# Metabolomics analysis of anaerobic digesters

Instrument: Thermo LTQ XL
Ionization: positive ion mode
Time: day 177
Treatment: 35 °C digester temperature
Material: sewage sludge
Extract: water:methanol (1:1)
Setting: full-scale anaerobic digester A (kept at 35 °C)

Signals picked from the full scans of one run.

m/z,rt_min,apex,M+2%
60.044,5.79,3.2e5,-
553.209,5.79,2.7e4,-
112.895,5.79,2.6e4,-
130.158,5.79,2.2e4,-
195.122,5.79,1.5e4,-
200.023,5.81,1.1e4,-
199.038,5.81,7.4e3,-
275.272,5.82,7.6e3,-
113.047,5.82,7.4e3,-
324.069,5.84,1.7e5,-
81.987,5.84,6.5e4,-
229.101,5.84,4.5e4,-
339.141,5.84,3.0e4,-
124.087,5.84,1.3e4,-
184.928,5.84,1.2e4,-
389.062,5.84,9.2e3,-
141.066,5.84,7.6e3,-
140.001,5.87,2.5e4,-
96.921,5.87,1.7e4,-
60.044,5.88,3.0e5,-
318.300,5.90,1.1e5,-
181.028,5.90,1.8e4,-
300.965,5.90,1.3e4,-
114.892,5.90,1.1e4,-
331.046,5.90,8.6e3,-
455.188,5.91,3.1e5,-
266.053,5.91,7.9e4,-
111.066,5.91,4.2e4,-
165.113,5.91,2.5e4,-
326.068,5.91,1.1e4,-
81.044,5.91,8.7e3,-
100.112,5.91,7.9e3,-
486.008,5.91,7.5e3,-
99.055,5.91,7.4e3,-
268.104,5.94,2.2e5,-
74.096,5.94,4.9e4,-
319.303,5.94,1.7e4,-
286.107,5.94,1.1e4,-
448.275,5.94,8.2e3,-
200.902,5.96,2.9e4,-
246.242,5.96,2.3e4,-
419.276,5.96,1.0e4,-
284.992,5.96,8.9e3,-
469.337,5.96,8.4e3,-
103.955,5.96,7.5e3,-
101.071,5.97,1.6e5,-
286.150,5.97,5.2e4,-
112.895,5.97,2.9e4,-
250.079,5.97,2.0e4,-
497.235,5.99,1.2e4,-
113.071,5.99,1.1e4,-
398.002,5.99,7.6e3,-
104.992,6.00,3.2e4,-
165.113,6.00,2.7e4,-
495.194,6.00,2.0e4,-
152.959,6.00,1.6e4,-
308.058,6.00,8.4e3,-
456.191,6.02,4.9e4,-
475.336,6.02,7.3e3,-
254.175,6.03,5.3e4,-
165.109,6.03,2.3e4,-
430.264,6.05,8.4e3,-
269.107,6.06,2.0e4,-
60.044,6.08,2.6e5,-
268.097,6.08,2.8e4,-
290.085,6.08,2.2e4,-
471.182,6.08,2.1e4,-
190.012,6.08,1.8e4,-
286.120,6.08,1.8e4,-
371.052,6.08,1.0e4,-
590.425,6.08,9.8e3,-
123.940,6.08,9.5e3,-
382.028,6.08,8.8e3,-
348.052,6.08,8.2e3,-
244.263,6.09,2.0e4,-
244.227,6.09,8.4e3,-
255.178,6.09,7.7e3,-
391.284,6.09,7.5e3,-
81.988,6.11,2.1e4,-
96.921,6.11,2.1e4,-
453.332,6.11,1.7e4,-
453.327,6.11,1.7e4,-
326.157,6.11,9.1e3,-
79.989,6.12,4.4e5,-
475.340,6.12,1.6e4,-
475.307,6.12,1.5e4,-
453.356,6.12,1.3e4,-
59.059,6.12,9.5e3,-
114.893,6.14,8.4e3,-
452.394,6.15,7.8e3,-
491.298,6.17,4.5e5,7
101.071,6.17,1.5e5,-
104.992,6.17,3.6e4,-
120.966,6.17,2.4e4,-
511.395,6.18,1.1e5,-
498.401,6.18,1.5e4,-
306.059,6.20,1.1e5,-
325.073,6.20,1.2e4,-
244.092,6.23,5.3e4,-
83.060,6.23,1.6e4,-
